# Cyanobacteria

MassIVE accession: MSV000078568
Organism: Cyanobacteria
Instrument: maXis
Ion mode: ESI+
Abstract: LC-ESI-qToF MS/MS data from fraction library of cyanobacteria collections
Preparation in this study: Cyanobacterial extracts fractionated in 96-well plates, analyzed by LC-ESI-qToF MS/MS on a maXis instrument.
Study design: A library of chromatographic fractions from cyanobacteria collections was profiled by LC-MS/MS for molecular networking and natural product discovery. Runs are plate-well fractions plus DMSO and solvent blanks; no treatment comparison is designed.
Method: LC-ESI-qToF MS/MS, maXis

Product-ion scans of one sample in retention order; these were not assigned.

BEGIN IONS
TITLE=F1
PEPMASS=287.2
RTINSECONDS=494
83.8 40
91.0 34
112.1 34
121.7 34
125.6 31
153.1 40
167.1 33
196.8 34
204.0 36
204.0 37
220.9 71
223.5 33
240.0 36
255.1 41
274.1 40
287.2 999
287.2 81
287.3 326
END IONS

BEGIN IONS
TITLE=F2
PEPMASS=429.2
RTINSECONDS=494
78.4 121
124.5 86
159.0 78
165.0 84
221.0 83
227.0 107
248.1 91
263.1 71
264.9 98
273.2 78
303.2 78
315.9 73
336.3 98
339.2 76
344.9 84
409.1 81
427.3 89
429.2 999
END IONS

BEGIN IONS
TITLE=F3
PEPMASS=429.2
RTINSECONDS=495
159.0 65
160.7 68
195.1 84
227.0 157
243.1 68
248.9 73
252.0 83
321.2 64
349.3 62
360.9 75
363.2 70
379.2 75
399.8 68
427.3 70
428.9 68
429.0 65
429.2 999
429.3 116
END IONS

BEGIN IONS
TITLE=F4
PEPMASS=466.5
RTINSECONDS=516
135.0 45
147.1 37
186.1 35
254.8 35
266.0 34
293.2 35
299.0 36
316.2 33
322.2 36
369.2 38
387.2 327
388.2 147
389.2 36
421.4 33
434.2 44
466.3 185
466.5 999
466.8 105
END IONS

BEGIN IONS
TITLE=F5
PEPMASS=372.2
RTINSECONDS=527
53.2 39
97.0 53
100.3 36
151.0 36
161.0 37
178.1 57
179.1 56
216.1 35
218.1 57
240.1 35
242.1 40
260.9 35
273.2 37
340.2 131
348.7 36
350.6 41
370.4 43
372.2 999
END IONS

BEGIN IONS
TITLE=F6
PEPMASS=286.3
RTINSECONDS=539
54.4 108
102.1 90
130.1 82
142.1 76
145.1 84
154.1 98
156.1 102
161.1 80
176.1 88
195.9 80
201.9 80
202.0 92
217.1 98
224.0 100
263.7 118
267.2 100
284.3 993
286.3 999
END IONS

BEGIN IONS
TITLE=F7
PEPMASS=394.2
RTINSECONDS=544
153.2 39
155.2 35
161.1 36
205.9 57
236.2 44
242.2 38
246.7 40
295.1 36
312.4 40
319.1 35
364.7 46
381.0 41
390.9 23
394.2 999
394.3 43
END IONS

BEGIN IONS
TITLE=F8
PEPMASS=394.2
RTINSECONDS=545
131.0 33
143.6 40
156.9 33
207.1 44
216.8 40
279.2 32
295.2 33
299.2 37
300.1 40
314.1 34
329.2 37
329.2 33
347.5 35
378.2 43
380.4 33
394.1 34
394.2 999
394.4 53
END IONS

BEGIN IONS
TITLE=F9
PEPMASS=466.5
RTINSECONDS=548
147.1 50
185.0 52
238.1 53
242.3 45
245.1 50
269.1 45
269.5 56
322.4 45
397.3 37
410.2 45
443.2 42
466.3 44
466.4 42
466.5 999
END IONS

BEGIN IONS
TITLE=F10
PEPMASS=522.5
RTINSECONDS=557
185.9 33
226.9 44
320.9 43
331.9 37
337.6 35
344.2 42
377.2 33
385.2 33
387.9 35
388.6 32
436.2 35
470.7 32
489.3 35
519.3 33
519.4 47
520.6 47
522.5 47
522.6 999
END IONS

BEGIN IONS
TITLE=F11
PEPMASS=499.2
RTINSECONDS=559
159.0 169
227.0 766
252.9 79
294.9 83
299.2 90
330.2 82
347.2 210
362.9 116
363.9 86
441.2 178
466.2 131
467.3 175
481.3 287
482.3 179
484.3 130
496.3 138
496.6 137
499.3 999
END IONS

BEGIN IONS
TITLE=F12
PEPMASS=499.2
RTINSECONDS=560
102.3 145
159.0 176
227.0 999
228.0 176
320.9 165
347.2 163
348.2 142
362.9 180
385.2 117
480.0 109
481.3 180
482.3 226
484.3 126
496.3 155
496.6 136
497.3 121
497.3 121
499.3 823
END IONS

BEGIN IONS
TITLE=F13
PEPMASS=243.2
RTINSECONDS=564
64.4 87
117.1 98
143.0 91
143.6 78
145.1 70
149.1 85
159.1 68
168.0 81
172.1 96
174.9 91
185.1 94
187.2 83
194.1 102
203.1 87
209.1 131
212.1 92
239.1 74
243.2 999
END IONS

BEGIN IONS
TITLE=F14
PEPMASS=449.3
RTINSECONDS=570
107.0 76
161.0 70
242.9 106
253.1 70
314.9 134
337.2 87
366.1 75
367.8 70
379.9 73
392.2 224
393.2 474
394.2 137
427.0 81
447.3 99
447.4 82
449.0 84
449.3 999
449.4 76
END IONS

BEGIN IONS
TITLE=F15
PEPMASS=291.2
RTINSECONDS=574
93.9 52
94.8 43
113.7 45
150.1 46
159.0 50
160.1 47
163.6 62
220.9 53
226.9 71
255.1 44
273.2 48
288.7 64
289.1 95
289.2 45
289.3 43
290.9 57
291.2 45
291.2 999
END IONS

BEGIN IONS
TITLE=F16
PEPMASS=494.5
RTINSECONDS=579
159.0 98
186.6 101
199.1 98
207.1 109
216.1 90
227.0 92
242.2 87
242.3 87
288.9 205
289.3 98
292.9 107
325.3 90
329.2 85
408.2 94
428.2 90
444.8 94
492.5 127
494.6 999
END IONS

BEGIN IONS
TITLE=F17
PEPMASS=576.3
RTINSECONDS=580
112.4 76
206.1 91
251.1 74
284.9 74
288.9 84
301.0 73
373.1 73
424.9 97
439.2 87
439.8 80
442.9 74
445.3 74
449.3 78
502.3 78
574.4 203
576.4 999
576.6 95
576.7 80
END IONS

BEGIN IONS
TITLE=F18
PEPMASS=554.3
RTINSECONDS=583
61.3 66
147.1 72
161.1 67
243.1 69
249.1 75
259.2 64
276.2 107
396.2 66
424.9 64
441.1 64
498.3 72
509.7 69
551.8 69
551.9 136
552.4 66
554.4 999
554.6 72
554.7 64
END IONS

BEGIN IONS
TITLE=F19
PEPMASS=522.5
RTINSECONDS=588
127.2 23
166.1 41
188.6 25
210.1 31
227.0 32
260.2 23
279.1 27
279.2 23
320.9 32
354.0 30
388.9 44
408.8 35
453.0 24
509.0 23
519.3 25
520.6 53
520.8 27
522.6 999
END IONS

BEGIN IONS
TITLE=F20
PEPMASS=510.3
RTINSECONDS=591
169.2 46
227.0 113
306.9 73
373.2 53
388.8 43
397.2 77
442.9 96
453.8 47
471.8 46
499.4 80
507.3 43
507.4 45
507.9 43
508.4 56
508.5 139
508.6 192
510.3 999
510.6 90
END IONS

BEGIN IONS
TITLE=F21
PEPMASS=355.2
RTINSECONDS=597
55.0 17
130.1 14
132.1 15
139.3 15
145.6 15
163.2 19
256.2 16
288.9 46
310.2 20
313.3 34
332.3 21
333.0 15
335.4 16
338.3 15
343.8 21
353.3 393
355.0 15
355.3 999
END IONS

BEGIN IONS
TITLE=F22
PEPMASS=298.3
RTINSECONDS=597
53.3 49
84.3 51
155.0 68
184.9 206
189.9 63
217.9 60
252.9 49
284.3 65
285.7 69
286.8 45
295.7 59
298.2 56
298.2 60
298.3 999
END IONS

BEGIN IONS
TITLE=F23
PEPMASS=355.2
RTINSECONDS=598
124.0 6
139.1 6
173.9 6
195.1 6
227.0 9
231.1 6
241.0 6
249.9 6
260.8 7
288.9 12
302.9 8
325.7 7
331.3 7
332.3 7
353.3 278
354.9 6
355.1 6
355.3 999
END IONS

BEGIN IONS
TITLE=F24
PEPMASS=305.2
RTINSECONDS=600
135.1 37
135.5 36
157.6 37
159.0 38
171.1 37
179.6 40
201.8 39
216.9 41
229.5 37
236.0 68
261.1 35
262.2 36
299.9 47
302.7 44
303.2 59
305.0 36
305.2 208
305.2 999
END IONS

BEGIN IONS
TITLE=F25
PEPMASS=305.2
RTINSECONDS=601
122.1 23
128.1 25
135.0 28
157.8 24
209.4 25
211.2 23
233.4 25
233.6 28
247.1 29
251.2 29
256.1 30
262.0 26
276.4 24
302.6 29
303.0 24
303.1 38
305.2 286
305.2 999
END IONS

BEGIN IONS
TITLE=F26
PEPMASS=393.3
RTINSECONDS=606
81.1 33
149.0 134
150.0 30
168.0 29
191.1 30
200.5 40
228.1 30
265.5 30
281.2 32
308.9 31
328.2 40
329.2 38
348.8 35
367.0 38
370.1 35
391.2 36
393.2 108
393.3 999
END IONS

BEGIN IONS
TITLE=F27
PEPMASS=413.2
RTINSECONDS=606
158.2 48
243.9 36
260.0 45
272.5 41
277.9 39
298.9 46
301.1 169
311.1 74
350.0 37
352.0 38
371.2 41
397.3 47
407.6 36
410.5 136
411.1 34
411.3 96
413.3 999
413.3 83
END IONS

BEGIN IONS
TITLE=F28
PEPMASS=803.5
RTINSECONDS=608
301.1 107
413.3 999
414.3 215
415.3 48
END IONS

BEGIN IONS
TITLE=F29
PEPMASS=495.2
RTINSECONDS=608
159.0 84
185.0 32
224.1 44
227.0 195
228.0 31
288.6 35
294.9 31
362.9 44
393.3 37
453.8 31
460.3 31
492.5 32
492.6 77
493.1 32
493.5 31
493.5 33
495.3 999
495.6 167
END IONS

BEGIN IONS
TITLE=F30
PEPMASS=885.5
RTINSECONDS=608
227.0 105
299.1 50
301.1 103
351.9 53
362.9 67
407.1 57
413.3 409
414.3 176
491.4 55
494.6 239
495.3 999
495.6 76
496.3 450
497.3 70
513.3 99
731.4 46
780.3 55
885.6 129
END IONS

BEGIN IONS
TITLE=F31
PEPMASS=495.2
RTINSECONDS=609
69.4 117
101.3 114
184.2 109
184.9 179
227.0 586
294.9 152
413.3 142
415.3 107
430.9 107
448.8 117
453.8 144
492.4 109
492.5 244
493.6 112
495.3 999
495.4 107
495.4 119
495.6 666
END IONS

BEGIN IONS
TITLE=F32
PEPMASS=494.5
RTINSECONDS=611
141.5 66
159.0 64
184.9 66
226.3 64
227.0 113
234.2 77
242.3 59
360.3 66
363.8 84
381.3 69
392.8 67
432.6 66
437.3 63
481.2 66
492.3 70
492.5 171
494.3 63
494.6 999
END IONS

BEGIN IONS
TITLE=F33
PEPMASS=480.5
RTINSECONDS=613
209.0 73
227.3 64
228.2 65
256.3 67
264.9 61
281.0 56
308.9 61
310.8 65
311.2 64
359.2 64
394.3 58
413.3 228
414.3 56
420.3 67
428.9 90
431.3 68
442.3 119
480.5 999
END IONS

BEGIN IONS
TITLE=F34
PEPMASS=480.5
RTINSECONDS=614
137.6 52
213.1 55
233.2 68
242.3 68
243.2 75
256.3 53
256.3 55
257.3 66
285.1 52
301.1 136
367.8 58
372.1 56
413.3 185
414.3 68
441.3 63
446.8 56
479.0 68
480.5 999
END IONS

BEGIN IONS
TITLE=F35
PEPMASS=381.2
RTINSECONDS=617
108.0 36
145.9 24
147.9 26
173.1 25
174.1 28
175.1 26
219.9 31
224.4 23
242.9 50
255.1 26
287.3 28
287.9 28
306.6 27
339.1 28
340.7 30
379.2 26
381.2 29
381.3 999
END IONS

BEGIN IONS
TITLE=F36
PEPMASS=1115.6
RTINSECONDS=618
55.0 77
227.0 303
227.5 78
271.0 78
306.9 82
362.9 118
430.9 181
569.4 999
570.4 234
571.4 97
573.4 75
587.5 95
740.8 80
840.9 82
1045.8 75
1049.3 75
1065.7 84
1095.8 87
END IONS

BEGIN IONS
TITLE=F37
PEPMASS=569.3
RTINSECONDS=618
103.1 12
227.0 140
228.0 27
285.3 13
294.9 30
352.8 14
362.9 124
363.9 28
409.1 12
430.9 85
449.3 13
498.9 30
532.4 14
533.1 13
545.3 16
566.4 13
566.6 16
569.4 999
END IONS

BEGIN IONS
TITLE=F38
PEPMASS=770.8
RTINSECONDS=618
156.1 95
159.0 130
227.0 999
296.9 95
332.2 83
358.8 95
362.9 132
374.9 95
413.3 87
430.9 234
495.3 81
498.9 187
566.9 114
569.4 97
634.9 104
669.2 81
669.8 87
702.9 106
END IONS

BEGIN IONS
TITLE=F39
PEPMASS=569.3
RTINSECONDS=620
101.8 15
159.0 24
173.2 13
227.0 169
235.1 12
294.9 40
362.9 103
363.9 31
430.9 49
457.3 15
518.0 12
530.5 13
533.3 13
536.8 12
543.0 12
565.8 12
569.3 24
569.4 999
END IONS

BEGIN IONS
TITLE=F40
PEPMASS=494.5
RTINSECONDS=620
52.5 58
159.0 61
223.6 56
227.0 147
243.3 69
265.1 65
274.8 58
288.9 71
316.4 59
362.9 126
379.8 61
413.3 62
453.3 62
491.5 56
492.4 64
492.6 230
494.3 68
494.6 999
END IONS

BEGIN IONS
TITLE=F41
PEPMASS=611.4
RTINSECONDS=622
111.3 46
153.1 53
159.0 41
207.1 50
227.0 54
282.1 43
308.9 41
457.3 166
458.2 81
473.8 41
477.2 43
556.7 42
559.7 43
569.4 999
570.4 357
571.4 188
609.7 45
611.4 204
END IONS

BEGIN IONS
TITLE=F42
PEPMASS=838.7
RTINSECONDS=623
159.0 361
227.0 999
293.2 90
294.9 181
314.9 94
362.9 106
378.9 84
430.9 159
448.3 92
498.9 92
566.9 245
613.3 96
634.9 159
708.8 86
758.5 90
770.9 90
798.7 88
838.8 139
END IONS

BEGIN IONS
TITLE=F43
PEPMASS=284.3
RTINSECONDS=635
94.2 72
122.4 70
134.1 75
171.4 59
172.0 65
176.1 64
188.3 81
225.3 69
237.6 57
243.9 56
244.0 69
265.3 62
270.1 57
284.3 999
END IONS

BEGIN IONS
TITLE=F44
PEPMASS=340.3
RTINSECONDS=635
57.3 55
125.1 65
137.1 57
152.6 57
202.9 63
207.1 57
242.6 57
273.0 68
300.0 60
303.3 66
305.4 55
308.2 78
325.1 75
338.4 83
340.1 59
340.4 999
340.4 57
END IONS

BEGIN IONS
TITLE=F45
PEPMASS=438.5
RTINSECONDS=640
189.0 160
228.0 157
242.9 95
253.9 106
296.0 160
297.2 116
301.2 108
314.3 111
315.1 111
396.3 114
403.1 108
405.8 135
431.5 111
436.2 100
436.4 119
438.2 119
438.5 999
438.8 133
END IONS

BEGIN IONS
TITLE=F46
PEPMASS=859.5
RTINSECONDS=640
52.0 74
121.0 72
159.0 127
226.9 326
235.1 83
320.9 119
332.5 68
430.9 106
441.3 999
441.4 71
442.3 243
524.8 80
607.4 78
610.8 69
652.9 78
726.5 74
841.9 72
857.5 75
END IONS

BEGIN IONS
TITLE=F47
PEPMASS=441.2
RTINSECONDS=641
159.0 13
184.9 13
227.0 26
269.1 16
278.0 13
291.5 15
300.1 14
306.9 16
315.2 35
355.7 16
358.3 16
371.2 15
438.5 149
438.9 15
439.3 41
439.5 92
441.0 13
441.3 999
END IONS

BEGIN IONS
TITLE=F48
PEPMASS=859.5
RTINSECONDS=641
91.4 102
159.0 323
184.9 84
227.0 271
243.9 154
294.9 98
315.2 93
318.9 87
438.5 169
439.5 93
441.3 999
442.3 309
584.3 102
606.8 82
628.6 78
787.4 109
808.7 94
859.9 87
END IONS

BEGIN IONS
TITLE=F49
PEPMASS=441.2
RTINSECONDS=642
159.0 19
171.0 10
227.0 38
296.1 10
298.3 9
299.8 12
313.5 11
315.2 22
345.1 10
360.2 9
401.0 12
438.5 162
439.2 12
439.3 35
439.4 10
439.5 119
441.3 999
441.4 14
END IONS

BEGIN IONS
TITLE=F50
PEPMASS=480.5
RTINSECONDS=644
135.0 51
201.7 50
228.3 51
252.9 56
256.3 56
309.9 44
354.6 56
367.6 48
441.2 51
441.3 604
442.3 212
443.1 56
445.3 44
450.3 49
476.0 48
476.4 48
478.5 50
480.6 999
END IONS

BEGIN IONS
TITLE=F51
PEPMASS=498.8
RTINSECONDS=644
81.2 85
128.9 82
159.0 218
182.9 81
203.1 87
203.2 69
227.0 999
228.0 99
263.2 69
294.9 148
360.3 81
362.9 126
363.9 118
388.9 79
430.9 78
495.6 178
495.8 105
496.6 81
END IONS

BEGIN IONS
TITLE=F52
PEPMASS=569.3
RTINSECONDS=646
81.8 32
114.0 32
138.4 35
156.1 32
159.0 85
192.6 34
214.2 33
227.0 725
228.0 79
294.9 175
362.9 32
362.9 425
363.9 39
430.9 254
523.6 42
566.3 34
566.7 39
569.4 999
END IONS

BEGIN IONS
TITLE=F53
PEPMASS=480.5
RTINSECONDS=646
125.3 33
227.0 42
242.3 46
243.9 33
315.2 35
335.4 33
364.8 36
369.8 44
381.3 39
418.5 44
423.3 52
441.3 308
442.3 145
447.2 37
480.3 41
480.6 999
END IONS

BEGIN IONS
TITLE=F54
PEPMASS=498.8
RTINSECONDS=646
159.0 274
191.5 86
226.9 82
227.0 999
227.7 77
228.0 176
242.0 79
263.2 79
294.9 84
362.9 127
385.2 79
386.9 96
388.9 108
430.9 87
496.6 288
496.8 82
497.3 108
498.8 124
END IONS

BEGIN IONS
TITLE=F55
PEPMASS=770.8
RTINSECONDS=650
159.0 154
201.9 75
227.0 999
228.0 70
265.2 85
297.0 73
362.9 246
418.9 68
430.9 107
442.3 70
465.2 71
498.8 131
498.9 173
566.9 265
603.2 75
614.5 78
631.5 75
634.9 98
END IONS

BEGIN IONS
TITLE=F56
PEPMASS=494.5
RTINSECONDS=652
91.0 61
159.0 74
220.9 63
227.0 335
227.8 66
243.3 63
271.3 56
288.9 57
298.2 55
317.9 56
318.8 82
357.1 58
453.8 55
468.8 59
487.8 66
492.5 128
494.5 66
494.6 999
END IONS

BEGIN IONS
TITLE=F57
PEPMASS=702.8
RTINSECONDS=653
72.8 81
159.0 558
219.1 100
222.1 88
227.0 999
229.0 80
229.4 97
237.1 85
294.9 123
362.9 180
430.9 716
431.9 93
441.3 78
457.3 85
498.9 216
566.9 251
569.4 145
580.1 81
END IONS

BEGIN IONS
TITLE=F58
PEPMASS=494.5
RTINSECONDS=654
138.4 81
159.0 83
162.9 67
226.1 77
227.0 271
288.9 70
292.1 63
297.1 62
318.8 66
335.9 73
362.9 86
455.3 70
466.2 100
471.8 63
475.4 67
492.3 62
492.6 114
494.6 999
END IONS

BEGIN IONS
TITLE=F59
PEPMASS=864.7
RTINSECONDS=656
91.0 92
227.0 268
320.9 112
321.9 154
356.2 85
441.3 941
442.3 999
443.3 214
444.3 85
447.4 87
495.6 114
566.9 92
569.4 83
594.8 82
661.8 85
726.8 136
728.8 109
861.8 82
END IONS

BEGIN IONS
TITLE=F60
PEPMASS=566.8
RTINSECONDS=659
107.5 52
156.0 52
159.0 226
197.6 49
227.0 951
277.5 52
294.9 388
362.9 999
363.9 107
364.9 64
430.9 756
431.9 90
434.9 61
441.3 55
455.3 71
520.6 55
564.6 78
566.6 62
END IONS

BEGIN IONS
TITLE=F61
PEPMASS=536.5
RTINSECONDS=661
113.1 99
138.0 84
207.1 86
243.9 89
282.3 116
285.3 91
298.9 86
330.8 91
362.9 103
441.3 194
451.4 101
453.8 108
456.9 101
471.8 129
508.9 86
534.4 91
536.6 999
536.7 86
END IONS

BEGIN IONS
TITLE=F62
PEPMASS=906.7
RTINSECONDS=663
217.3 127
227.0 999
294.9 168
362.9 447
430.9 219
441.3 155
494.6 157
498.9 174
547.3 161
553.3 142
566.9 135
575.3 140
606.3 202
634.9 297
770.8 277
838.8 241
903.6 385
904.6 320
END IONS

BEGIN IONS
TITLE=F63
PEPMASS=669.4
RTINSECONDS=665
159.0 153
227.0 506
243.7 86
362.9 522
430.9 188
431.9 90
498.9 245
566.9 174
569.4 166
570.4 77
578.9 79
598.9 90
634.9 90
667.0 100
667.4 87
667.5 111
669.5 999
669.6 198
END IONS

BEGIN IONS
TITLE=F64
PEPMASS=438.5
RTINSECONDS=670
239.6 16
253.1 15
315.2 24
320.9 18
362.9 18
371.2 38
386.5 15
394.6 15
410.7 17
435.3 20
436.4 16
438.1 15
438.2 18
438.3 15
438.5 999
438.6 17
438.6 40
438.8 20
END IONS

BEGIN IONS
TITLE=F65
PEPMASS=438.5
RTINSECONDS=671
149.5 19
149.8 21
161.0 21
186.2 21
189.0 20
301.2 25
306.1 19
312.3 19
351.6 18
352.2 20
354.5 20
359.2 19
371.2 32
413.2 20
425.8 22
436.3 28
438.3 20
438.5 999
END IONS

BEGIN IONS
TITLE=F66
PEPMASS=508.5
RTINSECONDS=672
248.9 89
256.3 220
258.3 83
284.3 131
294.9 85
302.2 89
318.8 85
351.2 93
439.0 83
441.3 160
442.3 113
442.3 97
450.4 91
453.8 109
505.3 133
505.5 101
506.6 119
508.5 999
END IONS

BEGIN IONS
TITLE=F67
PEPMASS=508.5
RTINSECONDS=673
88.6 91
158.1 91
188.1 82
227.0 89
248.9 86
254.3 77
256.3 147
256.3 79
257.3 98
282.3 89
284.3 126
320.9 94
339.4 100
395.7 87
402.0 79
441.3 105
442.3 200
508.5 999
END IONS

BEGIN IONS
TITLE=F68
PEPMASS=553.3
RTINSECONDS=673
69.3 90
125.9 89
165.1 90
190.1 77
235.1 77
294.9 74
298.4 67
441.2 189
441.3 108
485.3 71
488.8 70
497.2 93
497.3 999
498.3 446
499.3 108
508.5 126
550.4 103
550.6 113
END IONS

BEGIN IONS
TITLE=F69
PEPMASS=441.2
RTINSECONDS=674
135.1 6
173.1 8
186.2 7
227.0 8
315.2 10
355.3 6
372.2 7
396.2 6
402.9 7
406.2 14
438.3 9
438.5 157
438.8 7
439.5 161
441.0 9
441.2 7
441.3 999
441.5 10
END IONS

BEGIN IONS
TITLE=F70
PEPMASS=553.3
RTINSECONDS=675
216.9 95
227.0 140
269.2 85
337.0 88
441.2 163
442.2 116
442.3 136
496.4 90
497.3 999
498.3 347
498.4 85
499.3 86
508.5 190
509.6 145
550.6 136
551.4 116
551.6 131
553.4 180
END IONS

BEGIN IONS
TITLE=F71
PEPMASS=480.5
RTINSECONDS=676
143.0 46
151.2 39
159.0 44
162.9 61
229.3 42
256.3 44
257.3 38
289.4 40
299.2 48
301.8 51
309.2 36
339.9 55
435.2 38
441.3 582
442.3 61
443.3 93
477.4 37
480.6 999
END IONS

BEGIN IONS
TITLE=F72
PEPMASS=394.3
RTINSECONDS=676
109.1 91
134.1 135
135.1 72
146.3 72
159.0 80
167.1 80
189.0 79
227.0 110
236.1 80
252.2 72
322.3 139
327.0 96
380.8 82
391.3 80
392.2 82
394.2 77
394.4 999
394.5 84
END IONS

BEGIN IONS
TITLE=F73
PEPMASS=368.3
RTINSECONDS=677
101.1 38
219.2 43
252.9 92
282.3 800
283.3 193
291.2 48
301.2 47
308.3 60
320.9 50
326.3 429
327.3 65
337.3 37
359.1 57
366.1 44
368.2 49
368.3 40
368.4 999
368.4 220
END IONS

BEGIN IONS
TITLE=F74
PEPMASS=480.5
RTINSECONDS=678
102.1 55
171.1 51
226.9 45
228.3 42
242.3 52
243.9 60
256.3 43
275.2 52
296.3 48
369.2 43
410.3 55
435.9 50
441.3 452
442.3 148
459.3 47
478.3 54
480.6 999
480.9 45
END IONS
